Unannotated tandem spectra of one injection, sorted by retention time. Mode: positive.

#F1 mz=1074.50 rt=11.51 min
mz,intensity
343.210,321
554.252,315
592.208,374
1031.585,353
1032.610,467
1046.852,344
1047.756,279
1050.638,304
1051.442,434
1053.584,269
1054.040,307
1054.273,422
1054.810,320
1055.045,332
1055.421,383
1055.533,459
1057.524,578
1057.786,602
1058.035,999
1058.290,974
1058.540,897
1058.803,859
1059.038,308
1061.302,280
1063.528,488
1063.780,268
1065.245,332
1067.529,438
1067.774,361
1068.041,438
1068.292,360
1068.544,476
1068.783,309
1069.537,594
1069.601,270
1071.564,514

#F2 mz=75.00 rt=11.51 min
mz,intensity
51.023,51
53.002,153
53.038,70
54.011,67
58.031,36
59.049,999
60.050,160
60.082,79
61.028,117
69.044,134
70.064,40

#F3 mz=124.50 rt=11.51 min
mz,intensity
55.054,112
56.049,43
57.069,51
58.037,48
58.065,603
59.048,432
59.073,88
60.050,64
61.058,61
65.040,138
69.070,77
70.065,69
72.083,137
73.065,111
77.041,137
80.056,51
89.059,48
91.055,124
92.053,49
93.056,99
100.115,47
103.052,63
107.077,64
108.043,75
108.081,108
109.012,114
109.066,92
114.094,127
115.058,117
116.075,247
118.084,999
120.080,57
121.028,165
122.041,81
122.065,86
122.098,86

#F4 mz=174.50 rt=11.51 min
mz,intensity
59.047,487
65.036,217
67.054,228
69.069,200
73.063,465
77.037,330
81.067,242
84.958,390
89.060,290
91.052,349
93.066,333
106.062,296
107.046,378
112.896,235
115.053,205
117.061,217
121.081,200
130.063,230
133.062,232
133.098,410
135.043,470
135.101,200
136.075,560
149.022,999
151.109,471
152.067,213
152.138,202
153.084,225
158.094,229
159.063,337
162.093,428
163.038,270
165.136,347
167.120,261
170.095,276
171.139,313

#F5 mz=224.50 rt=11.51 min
mz,intensity
69.071,125
73.064,168
77.039,156
81.069,146
91.055,140
93.070,145
105.071,138
111.119,146
121.028,119
129.070,166
131.085,132
147.080,117
149.024,709
150.026,137
158.029,150
159.065,474
160.067,125
161.136,141
163.148,157
165.058,233
173.084,222
177.057,164
181.162,145
199.166,156
203.063,143
204.122,133
205.160,999
206.165,160
207.169,232
212.155,117
214.187,169
216.197,175
217.112,164
219.176,182
220.183,280
222.123,172

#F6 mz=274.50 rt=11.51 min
mz,intensity
57.071,31
121.029,45
149.023,999
150.025,165
205.086,104
206.092,39
239.149,43
257.070,57
270.275,52

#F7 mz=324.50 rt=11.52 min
mz,intensity
85.026,185
174.091,131
191.078,221
201.042,103
201.106,179
216.101,199
224.102,109
227.119,147
229.097,991
230.097,137
231.107,195
241.130,188
253.207,108
255.113,136
269.125,242
271.106,119
272.115,111
273.121,104
274.122,98
275.102,999
276.102,121
285.123,102
286.128,94
289.119,331
297.128,163
299.142,201
301.157,223
302.235,404
307.126,847
308.133,213
312.221,188
313.156,210
315.139,224
316.120,145
317.111,150
321.134,122

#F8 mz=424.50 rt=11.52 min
mz,intensity
112.894,327
133.088,280
149.023,267
185.115,257
207.031,476
221.087,351
253.105,224
269.072,261
275.108,254
295.103,375
297.120,242
313.157,387
315.082,431
316.081,221
341.109,229
342.017,219
385.155,414
401.246,296
402.178,308
404.224,330
405.056,333
405.086,380
405.218,999
406.142,298
406.222,501
407.131,381
407.234,297
409.179,478
411.290,382
412.284,395
414.295,433
415.198,395
416.191,264
417.194,301
419.203,386
421.203,217

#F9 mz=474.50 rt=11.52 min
mz,intensity
73.046,49
147.068,71
221.084,70
227.143,53
281.056,57
295.106,63
301.031,49
313.154,50
319.245,86
337.254,239
338.260,59
341.020,284
342.020,90
343.018,71
351.113,47
369.119,73
371.121,47
405.069,48
429.087,194
430.087,93
431.086,51
440.110,75
445.119,263
446.126,116
447.115,84
453.227,78
456.173,53
462.159,83
462.270,999
463.138,48
463.271,382
464.148,58
464.273,157
466.296,48
470.236,63
471.132,80

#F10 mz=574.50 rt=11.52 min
mz,intensity
163.978,47
299.136,52
411.235,45
429.241,89
430.238,47
500.219,46
500.245,48
518.241,146
519.240,35
536.249,160
537.244,54
538.259,73
547.325,43
554.255,999
555.257,452
556.251,216
557.267,69
558.278,37
558.342,47
559.480,40
560.261,39
561.228,40
561.294,69
561.394,35
561.493,37
564.361,49
565.312,50
566.333,42
569.243,75

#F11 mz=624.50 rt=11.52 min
mz,intensity
221.081,131
281.052,125
299.140,369
303.133,100
341.090,114
355.072,642
356.073,286
357.066,146
592.211,102
601.264,400
602.273,126
602.363,125
603.305,121
604.302,140
605.172,175
605.336,240
607.359,175
607.442,134
608.257,111
608.362,137
609.364,495
609.432,107
610.185,999
610.380,198
611.182,522
611.343,134
612.182,416
613.179,188
613.293,119
614.314,129
615.252,122
615.438,284
617.463,146
618.458,169
619.212,161
619.496,146

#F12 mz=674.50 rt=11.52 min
mz,intensity
341.020,161
355.070,159
429.088,405
430.078,157
431.082,134
464.289,175
589.309,171
592.207,999
593.197,337
594.213,212
650.190,128
651.177,172
651.374,171
652.187,222
655.239,128
655.385,144
657.418,115
658.253,172
661.225,129
661.419,115
662.335,223
663.261,223
663.445,130
665.239,130
665.324,216
666.139,260
666.247,174
666.440,138
667.149,261
667.331,523
668.135,188
668.180,145
668.347,188
669.334,115
670.321,160
671.244,218

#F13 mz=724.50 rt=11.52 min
mz,intensity
576.239,195
592.213,654
593.214,227
594.215,183
666.144,149
702.346,199
705.244,246
707.306,246
708.126,146
709.235,162
709.373,261
710.328,162
711.227,155
711.350,999
712.368,403
713.318,186
713.356,318
713.919,154
714.338,170
715.230,193
715.323,147
717.213,294
717.382,186
718.245,170
718.416,186
719.270,218
719.354,209
720.243,209
721.210,295
721.370,155
722.510,217

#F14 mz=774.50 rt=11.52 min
mz,intensity
133.084,173
592.212,603
724.116,228
740.081,326
749.906,325
751.349,258
752.354,328
753.345,269
753.408,246
755.383,999
756.406,424
757.289,199
757.392,718
758.236,529
759.236,519
759.313,177
759.403,187
760.429,187
761.231,281
761.391,272
761.483,213
763.251,212
763.901,211
764.311,235
764.443,190
765.215,272
765.436,188
766.110,178
768.083,188
768.294,178
770.380,212
771.385,189
772.320,333

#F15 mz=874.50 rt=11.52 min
mz,intensity
592.209,951
664.418,366
728.093,322
740.083,473
759.376,348
829.426,412
851.207,368
851.410,368
851.519,394
853.406,857
854.191,416
854.394,507
854.510,350
854.808,323
857.107,370
858.449,999
861.336,324
861.479,630
863.866,325
864.111,510
865.468,351
866.517,325
867.472,304
868.392,465
870.237,352
870.395,419
871.308,326
871.972,419
872.313,420

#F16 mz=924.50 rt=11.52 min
mz,intensity
592.213,665
593.217,410
692.387,462
750.291,393
812.536,318
840.246,420
901.458,628
902.398,579
903.442,337
904.553,410
904.746,312
904.955,363
905.370,579
905.586,624
906.321,385
906.498,384
907.296,315
907.456,531
909.486,578
909.894,385
910.476,484
911.807,337
912.935,337
913.450,314
913.565,437
915.514,386
917.094,338
917.460,435
918.449,559
919.444,677
919.541,317
921.534,999
922.006,659
922.366,339

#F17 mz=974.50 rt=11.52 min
mz,intensity
592.217,580
593.218,560
726.096,435
929.999,413
934.108,391
949.892,679
950.238,417
950.526,626
951.404,627
951.572,499
951.883,447
952.827,574
954.449,657
956.574,999
958.791,634
959.369,607
960.488,606
961.239,421
962.486,764
963.566,526
963.855,473
963.897,556
964.578,421
965.543,610
966.485,631
967.432,894
967.847,822
970.324,421
970.958,477
971.416,685
972.006,422
972.248,399
972.464,740
972.593,559

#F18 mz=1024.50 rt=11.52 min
mz,intensity
328.224,271
343.211,999
344.213,248
462.270,338
516.301,238
574.367,241
592.219,264
930.507,258
1004.842,203
1005.733,304
1005.859,205
1008.543,203
1010.035,203
1011.294,254
1011.499,255
1012.043,229
1016.022,255
1017.255,244
1017.532,218
1017.629,230
1019.290,230
1021.600,426
1021.846,373
1022.016,205
1022.472,206

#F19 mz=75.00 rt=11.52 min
mz,intensity
53.001,95
53.038,155
56.048,68
59.050,999
60.050,102
60.081,108
61.028,70
69.045,285
70.064,225
71.050,41
72.080,76

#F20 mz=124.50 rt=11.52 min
mz,intensity
53.039,82
54.038,75
55.053,100
57.065,60
58.066,673
59.049,319
59.072,197
65.039,264
69.071,52
70.065,75
72.081,149
73.064,414
74.063,58
77.040,109
79.054,96
83.058,82
84.962,63
93.061,131
95.087,87
100.073,102
103.057,80
103.954,69
106.067,93
107.070,70
108.080,59
109.011,94
109.101,53
113.059,84
114.089,145
115.076,97
118.085,999
119.088,137
120.083,80
121.027,256
121.093,143
122.095,212

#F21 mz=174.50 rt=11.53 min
mz,intensity
59.047,269
73.063,575
77.039,213
84.958,196
89.058,294
93.069,198
105.071,256
107.083,212
109.099,190
112.892,291
121.028,208
123.117,202
131.085,346
132.077,184
133.071,210
133.100,254
135.042,317
135.105,486
137.063,354
141.959,226
142.998,200
149.023,999
150.026,383
151.113,326
153.087,282
154.068,187
156.089,323
157.082,227
158.093,210
158.155,325
159.113,259
162.105,299
163.040,593
163.123,233
167.108,187
170.095,287

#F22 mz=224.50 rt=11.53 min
mz,intensity
69.069,132
73.064,122
81.068,121
91.054,171
93.069,181
112.894,117
119.082,142
121.066,134
129.067,185
131.084,116
131.108,117
133.101,197
145.102,118
147.074,169
149.023,999
155.069,193
159.067,298
160.074,113
163.149,166
165.054,304
170.095,126
177.057,190
177.127,168
189.114,178
195.122,148
199.169,125
203.062,140
205.158,971
206.160,117
207.165,182
209.123,153
214.085,113
217.110,306
219.170,283
220.183,515
222.113,219

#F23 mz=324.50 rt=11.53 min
mz,intensity
85.028,112
112.895,99
155.088,91
174.088,95
191.083,241
201.105,160
215.117,111
216.102,270
226.110,111
227.112,155
229.097,999
230.100,214
231.115,204
241.136,109
243.155,94
255.112,293
269.128,98
275.102,970
276.105,166
283.108,107
289.113,234
297.121,170
299.136,334
301.148,251
302.150,92
302.228,355
303.233,92
305.141,92
307.128,836
308.130,167
309.126,96
312.215,99
313.155,131
315.133,262
316.137,91
317.116,107

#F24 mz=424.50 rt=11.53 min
mz,intensity
112.894,236
133.087,239
149.024,358
159.116,153
171.136,160
185.115,341
202.995,181
207.035,258
215.169,192
275.164,155
277.184,187
295.105,389
313.153,225
315.077,301
336.127,190
347.118,437
359.180,160
378.136,164
391.261,167
405.060,266
405.225,999
406.130,314
406.232,275
407.225,209
409.191,286
410.139,171
411.229,239
411.293,220
412.280,162
413.276,163
414.197,153
414.300,423
415.153,192
415.176,153
419.210,318
420.202,183

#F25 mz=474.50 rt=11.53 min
mz,intensity
126.023,51
147.066,69
207.031,58
208.063,73
209.134,57
221.086,71
227.145,51
281.051,47
295.107,64
295.243,53
319.245,90
337.254,298
338.259,53
341.022,262
342.020,105
343.018,75
369.123,65
405.064,53
429.091,199
430.090,86
431.088,59
445.118,230
446.126,132
447.122,83
453.212,61
455.309,45
459.188,73
462.161,90
462.269,999
463.272,267
464.139,61
464.276,139
467.306,46
470.254,47
471.134,184
472.338,46

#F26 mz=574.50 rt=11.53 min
mz,intensity
133.085,32
163.975,40
299.135,57
336.697,32
411.238,38
429.237,103
500.223,73
518.231,151
519.234,49
520.280,37
533.186,32
536.240,194
537.246,62
538.238,33
550.314,38
553.220,46
554.256,999
555.257,406
556.252,242
557.276,85
558.274,44
560.262,46
560.357,35
561.254,68
564.354,76
567.284,35
569.231,43
569.296,40
572.352,54

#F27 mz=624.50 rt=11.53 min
mz,intensity
221.083,172
266.996,99
281.057,102
299.137,452
303.135,105
341.095,126
355.070,816
356.068,188
357.072,344
359.200,101
400.985,121
576.234,109
600.356,111
601.269,298
603.290,107
605.181,186
605.338,219
607.335,130
608.372,169
609.260,121
609.362,366
610.188,999
610.377,206
611.182,643
611.321,160
612.186,428
613.176,150
613.421,113
614.174,136
615.244,127
615.441,160
616.232,103
617.200,113
617.459,155
619.484,208
621.239,312

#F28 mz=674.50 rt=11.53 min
mz,intensity
341.019,310
355.076,255
429.090,761
430.097,301
464.289,214
592.215,999
593.217,441
594.214,398
635.378,421
648.155,275
651.186,207
651.248,218
651.371,289
652.293,230
652.343,290
653.317,289
654.333,311
655.355,335
657.374,266
659.343,230
660.453,254
662.373,300
663.249,349
663.421,383
664.399,347
665.292,500
666.151,502
666.371,232
667.267,561
667.335,809
668.138,597
668.331,256
669.361,198
671.323,209
672.240,291
672.393,210

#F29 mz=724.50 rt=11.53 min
mz,intensity
177.111,149
215.129,170
556.618,163
576.243,147
592.215,692
593.224,433
594.209,377
595.225,150
701.233,346
701.391,276
702.379,325
703.232,429
704.226,194
705.399,204
706.247,163
707.178,267
707.354,215
708.148,277
710.086,278
710.377,225
711.363,999
712.362,350
712.411,206
713.335,290
713.409,227
714.353,298
715.331,166
717.224,321
717.376,373
718.247,372
719.230,218
719.260,155
719.425,155
721.219,156
722.408,185

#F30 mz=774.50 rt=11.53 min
mz,intensity
281.052,81
576.251,45
592.210,174
751.371,144
753.382,96
754.263,75
755.375,999
756.391,331
757.377,185
757.477,56
758.221,189
759.235,127
759.339,59
759.436,177
760.218,52
760.442,52
760.879,59
761.199,105
761.303,52
761.426,52
762.193,60
762.453,59
763.269,59
764.346,85
765.905,59
766.542,67
769.419,101
770.269,82
772.029,45

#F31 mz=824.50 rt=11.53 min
mz,intensity
215.133,375
328.224,253
343.206,899
554.259,258
592.206,999
593.220,243
705.424,316
726.116,256
740.086,490
796.880,280
801.436,325
802.427,337
802.913,521
803.389,340
805.471,338
806.427,469
808.391,395
809.410,271
811.510,283
813.998,285
816.006,570
818.465,803
819.473,314
820.438,458

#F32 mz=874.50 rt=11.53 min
mz,intensity
592.199,562
594.226,201
726.094,206
740.086,269
761.421,271
850.815,255
851.258,350
852.481,337
853.287,255
853.443,499
854.009,272
854.404,241
855.543,223
856.081,223
856.582,694
857.209,209
858.802,320
860.440,641
861.428,419
862.357,242
862.475,999
863.424,708
864.830,225
865.362,385
866.442,289
867.324,225
867.530,241
868.498,225
870.393,276
870.540,259
871.363,258
874.490,419

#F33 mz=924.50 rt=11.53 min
mz,intensity
592.197,504
593.213,271
694.371,460
708.180,378
724.092,382
891.911,424
901.476,332
902.541,427
905.332,287
905.413,454
906.253,999
906.681,285
907.034,428
907.258,548
907.517,380
907.897,428
908.150,454
908.276,619
908.452,335
909.166,287
909.362,571
911.586,381
911.915,288
912.329,335
912.530,384
913.553,385
914.190,312
915.390,578
916.227,287
917.368,430
918.310,383
920.339,290
921.999,912
922.257,431
922.433,386
922.980,336

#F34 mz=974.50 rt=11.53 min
mz,intensity
592.211,915
766.315,446
936.194,521
950.553,725
951.039,525
951.508,497
952.386,526
953.000,794
957.385,628
957.595,897
958.270,923
959.440,726
959.849,431
960.229,594
960.570,598
961.513,598
962.160,859
962.254,529
962.486,661
962.524,630
963.248,925
963.443,664
963.518,563
964.524,595
965.455,567
965.804,465
966.365,500
968.591,732
969.214,501
971.396,999
972.213,664
972.588,533

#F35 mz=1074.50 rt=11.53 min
mz,intensity
343.207,306
554.249,261
592.212,246
657.243,241
1052.603,282
1052.857,238
1054.043,218
1054.562,327
1057.543,383
1057.776,524
1058.053,734
1058.285,800
1058.539,756
1058.799,999
1059.047,339
1059.301,482
1059.515,393
1059.790,239
1060.397,219
1060.627,220
1061.645,283
1063.537,351
1064.087,219
1066.598,231
1067.004,307
1067.265,275
1067.530,340
1067.779,473
1068.018,781
1068.273,416
1068.521,296
1069.056,218
1069.529,517
1071.532,252
1072.032,254
1072.565,262

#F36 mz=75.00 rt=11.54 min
mz,intensity
51.019,46
53.002,122
56.054,38
58.028,30
59.049,999
60.053,71
60.081,60
61.030,150
65.034,31
67.047,73
69.044,150
70.065,65
72.079,54
73.063,49

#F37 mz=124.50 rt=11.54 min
mz,intensity
55.054,164
58.065,296
59.048,428
59.071,182
60.042,74
65.039,178
67.054,141
70.064,120
71.048,44
72.080,175
73.063,236
77.039,67
81.072,103
83.051,48
84.045,44
84.959,44
85.058,44
89.058,104
91.054,105
93.061,83
100.076,47
100.110,96
101.062,48
105.072,98
106.065,44
107.078,94
108.078,79
111.081,80
114.092,92
117.101,78
118.086,999
119.090,74
120.085,52
121.030,190
122.060,63
122.095,149

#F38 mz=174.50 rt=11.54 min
mz,intensity
73.063,284
79.053,168
81.070,275
84.958,356
89.059,229
91.053,438
93.068,356
105.068,285
107.049,186
107.082,380
111.118,218
117.062,379
118.054,194
120.086,187
121.031,188
121.069,158
121.096,177
127.069,161
130.064,224
131.080,237
132.080,164
135.046,511
135.102,459
149.022,999
149.111,350
152.145,287
157.087,201
158.095,237
159.080,181
162.113,172
163.041,494
163.127,218
170.096,280
171.098,352
171.147,212
172.111,188

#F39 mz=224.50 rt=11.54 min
mz,intensity
69.069,119
73.064,184
77.038,151
81.070,218
91.054,140
93.071,126
107.086,131
121.031,139
129.072,126
133.101,119
141.002,136
145.104,173
149.023,999
150.029,131
153.127,117
159.065,519
161.099,120
163.150,161
165.056,249
166.067,127
177.058,216
177.129,132
178.128,121
189.117,141
191.111,153
201.144,197
205.160,916
206.154,170
207.164,228
209.143,132
214.092,180
217.108,386
219.179,187
220.178,270
221.158,211
222.112,160

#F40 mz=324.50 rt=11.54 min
mz,intensity
85.028,156
174.089,219
185.105,102
191.080,390
201.100,109
211.090,127
212.090,129
215.117,123
216.104,166
227.120,122
229.097,999
230.100,220
231.111,243
241.096,117
241.133,122
255.112,368
273.117,107
275.103,955
276.105,149
283.107,207
284.118,124
285.127,115
286.129,101
287.143,104
289.119,434
297.125,106
299.136,295
301.140,272
302.234,342
307.126,848
308.126,159
312.218,160
313.154,136
314.149,112
315.134,326
317.113,128

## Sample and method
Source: Homo sapiens
MS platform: TripleTOF 5600+
Method: SWATH positive mode
Clinical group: NASH with hepatocellular carcinoma
Material: serum
Dataset: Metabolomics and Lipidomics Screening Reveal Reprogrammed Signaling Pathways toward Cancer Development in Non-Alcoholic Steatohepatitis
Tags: NASH, HCC, Cancer, Metabolomics
Repository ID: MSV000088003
